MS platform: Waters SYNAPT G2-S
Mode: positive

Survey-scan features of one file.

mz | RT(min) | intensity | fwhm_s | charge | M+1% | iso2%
431.249 | 7.93 | 9.2e2 | 9 | - | - | -
344.161 | 7.93 | 6.6e2 | 12 | - | - | -
687.196 | 7.93 | 5.8e2 | 26 | 1 | 62 | -
152.968 | 7.93 | 5.8e2 | 5 | - | - | -
370.059 | 7.93 | 5.7e2 | 29 | - | - | -
271.129 | 7.95 | 2.9e3 | 6 | - | - | -
276.144 | 7.95 | 2.6e3 | 7 | - | - | -
327.096 | 7.95 | 2.2e3 | 4 | - | - | -
184.097 | 7.95 | 1.9e3 | 6 | - | - | -
517.094 | 7.95 | 9.8e2 | 5 | - | - | -
141.055 | 7.95 | 9.2e2 | 6 | - | - | -
312.122 | 7.95 | 8.3e2 | 6 | - | - | -
252.021 | 7.95 | 8.3e2 | 7 | - | - | -
368.060 | 7.95 | 7.8e2 | 24 | - | - | -
408.182 | 7.95 | 5.7e2 | 5 | - | - | -
226.120 | 7.95 | 5.5e2 | 6 | - | - | -
291.068 | 7.95 | 5.5e2 | 6 | - | - | -
180.086 | 7.95 | 5.1e2 | 19 | - | - | -
346.186 | 7.96 | 8.8e2 | 6 | - | - | -
242.066 | 7.98 | 1.2e3 | 8 | - | - | -
321.079 | 7.98 | 9.1e2 | 6 | - | - | -
268.079 | 7.98 | 8.3e2 | 4 | - | - | -
393.100 | 7.98 | 7.0e2 | 7 | - | - | -
301.150 | 7.98 | 7.0e2 | 33 | - | - | -
360.212 | 7.98 | 5.8e2 | 12 | - | - | -
194.081 | 7.98 | 5.8e2 | 19 | - | - | -
250.117 | 7.98 | 5.6e2 | 19 | - | - | -
132.065 | 8.00 | 2.7e3 | 43 | - | - | -
404.058 | 8.00 | 2.1e3 | 4 | - | - | -
420.032 | 8.00 | 1.6e3 | 4 | - | - | -
227.102 | 8.00 | 1.3e3 | 6 | - | - | -
240.085 | 8.00 | 1.2e3 | 5 | - | - | -
160.039 | 8.00 | 1.1e3 | 5 | - | - | -
250.155 | 8.00 | 9.7e2 | 16 | - | - | -
569.276 | 8.00 | 9.4e2 | 12 | - | - | -
188.034 | 8.00 | 9.2e2 | 6 | - | - | -
201.066 | 8.00 | 8.5e2 | 10 | - | - | -
200.092 | 8.00 | 7.0e2 | 18 | - | - | -
184.060 | 8.00 | 6.0e2 | 30 | - | - | -
197.044 | 8.00 | 5.9e2 | 14 | - | - | -
